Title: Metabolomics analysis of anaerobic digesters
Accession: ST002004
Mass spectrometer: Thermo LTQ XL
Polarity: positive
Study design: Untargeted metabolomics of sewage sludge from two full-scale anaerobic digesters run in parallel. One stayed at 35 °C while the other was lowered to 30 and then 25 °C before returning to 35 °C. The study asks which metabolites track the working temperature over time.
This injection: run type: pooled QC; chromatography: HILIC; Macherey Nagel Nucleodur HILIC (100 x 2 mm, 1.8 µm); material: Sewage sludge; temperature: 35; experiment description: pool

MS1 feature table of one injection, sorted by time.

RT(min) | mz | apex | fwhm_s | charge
8.20 | 441.308 | 9.2e3 | 8 | -
8.20 | 378.321 | 7.7e3 | 13 | -
8.22 | 445.288 | 7.0e4 | 12 | 2
8.22 | 467.802 | 2.6e4 | 17 | -
8.22 | 286.106 | 2.3e4 | 7 | -
8.22 | 253.085 | 1.9e4 | 21 | -
8.22 | 281.149 | 1.3e4 | 13 | -
8.22 | 456.805 | 1.0e4 | 5 | -
8.22 | 614.429 | 1.0e4 | 6 | -
8.22 | 346.163 | 9.9e3 | 13 | -
8.22 | 163.132 | 8.3e3 | 5 | -
8.23 | 455.752 | 2.2e4 | 17 | -
8.23 | 150.094 | 1.3e4 | 32 | -
8.23 | 376.321 | 1.3e4 | 8 | -
8.23 | 177.102 | 1.2e4 | 6 | -
8.23 | 104.107 | 8.2e3 | 8 | -
8.23 | 107.055 | 8.1e3 | 17 | -
8.25 | 458.297 | 1.4e4 | 11 | -
8.25 | 263.178 | 1.0e4 | 7 | -
8.25 | 352.064 | 1.0e4 | 16 | -
8.25 | 200.139 | 8.4e3 | 35 | -
8.26 | 165.109 | 3.7e5 | 8 | -
8.26 | 316.223 | 3.1e4 | 13 | -
8.26 | 455.348 | 8.5e3 | 4 | -
8.28 | 192.141 | 5.8e4 | 4 | -
8.28 | 202.180 | 5.2e4 | 11 | -
8.28 | 237.123 | 4.2e4 | 9 | -
8.28 | 178.125 | 2.6e4 | 20 | -
8.28 | 249.127 | 2.3e4 | 10 | -
8.28 | 468.353 | 1.4e4 | 4 | -
8.28 | 478.817 | 1.2e4 | 8 | -
8.28 | 80.993 | 9.3e3 | 8 | -
8.29 | 60.044 | 3.5e5 | 10 | -
8.29 | 333.042 | 1.6e5 | 17 | 1
8.29 | 88.075 | 1.1e5 | 81 | -
8.29 | 350.068 | 7.9e4 | 16 | -
8.29 | 330.238 | 2.7e4 | 17 | -
8.29 | 370.998 | 2.5e4 | 17 | -
8.29 | 449.216 | 1.6e4 | 23 | -
8.29 | 146.093 | 1.4e4 | 10 | -
8.29 | 444.281 | 1.1e4 | 16 | -
8.29 | 442.239 | 8.1e3 | 5 | -
8.31 | 118.086 | 7.3e4 | 30 | -
8.31 | 346.233 | 2.0e4 | 14 | -
8.31 | 117.113 | 1.3e4 | 32 | -
8.31 | 422.268 | 9.2e3 | 8 | -
8.32 | 164.106 | 8.9e4 | 16 | -
8.32 | 453.285 | 3.0e4 | 20 | -
8.32 | 431.272 | 2.9e4 | 19 | 2
8.32 | 490.366 | 1.2e4 | 6 | -
8.32 | 273.030 | 1.1e4 | 25 | -
8.32 | 164.098 | 1.1e4 | 6 | -
8.32 | 83.060 | 1.0e4 | 17 | -
8.32 | 488.230 | 9.7e3 | 10 | -
8.32 | 260.222 | 9.5e3 | 8 | -
8.32 | 267.172 | 8.3e3 | 13 | -
8.34 | 467.300 | 5.8e4 | 14 | 1
8.34 | 164.103 | 4.5e4 | 7 | -
8.34 | 477.765 | 2.2e4 | 16 | 2
8.34 | 685.487 | 1.5e4 | 15 | -
8.34 | 286.098 | 1.3e4 | 7 | -
8.34 | 556.387 | 1.0e4 | 7 | -
8.34 | 243.287 | 8.0e3 | 21 | -
8.35 | 166.106 | 2.2e5 | 52 | -
8.35 | 268.103 | 3.1e4 | 38 | -
8.35 | 254.157 | 1.2e4 | 21 | -
8.35 | 500.830 | 1.2e4 | 10 | -
8.35 | 627.431 | 1.1e4 | 5 | -
8.35 | 131.162 | 1.0e4 | 19 | -
8.35 | 183.047 | 8.1e3 | 7 | -
8.37 | 330.263 | 2.3e4 | 8 | -
8.37 | 325.073 | 2.2e4 | 13 | -
8.37 | 59.061 | 2.1e4 | 9 | -
8.37 | 153.090 | 9.7e3 | 5 | -
8.37 | 269.100 | 8.4e3 | 28 | -
8.37 | 182.031 | 8.2e3 | 13 | -
8.38 | 266.157 | 2.2e4 | 18 | -
8.38 | 489.815 | 1.8e4 | 22 | -
8.38 | 345.170 | 1.2e4 | 30 | -
8.38 | 415.291 | 1.2e4 | 31 | -
8.38 | 516.276 | 9.8e3 | 7 | -
8.38 | 164.127 | 9.2e3 | 17 | -
8.41 | 74.096 | 1.1e5 | 46 | -
8.41 | 205.097 | 5.5e4 | 8 | -
8.41 | 114.091 | 2.0e4 | 25 | -
8.41 | 350.207 | 1.1e4 | 18 | -
8.41 | 188.070 | 1.0e4 | 6 | -
8.41 | 97.076 | 9.5e3 | 13 | -
8.41 | 455.348 | 9.4e3 | 5 | -
8.43 | 165.109 | 3.4e5 | 7 | -
8.43 | 499.778 | 2.7e4 | 8 | 2
8.43 | 286.106 | 2.5e4 | 9 | -
8.43 | 522.844 | 1.3e4 | 7 | -
8.43 | 414.321 | 8.9e3 | 20 | -
8.43 | 512.379 | 7.7e3 | 6 | -
8.44 | 489.314 | 6.3e4 | 15 | -
8.44 | 325.072 | 1.9e4 | 4 | -
8.46 | 453.788 | 1.4e4 | 7 | -
8.46 | 293.127 | 1.1e4 | 33 | -
8.46 | 553.207 | 1.0e4 | 28 | -
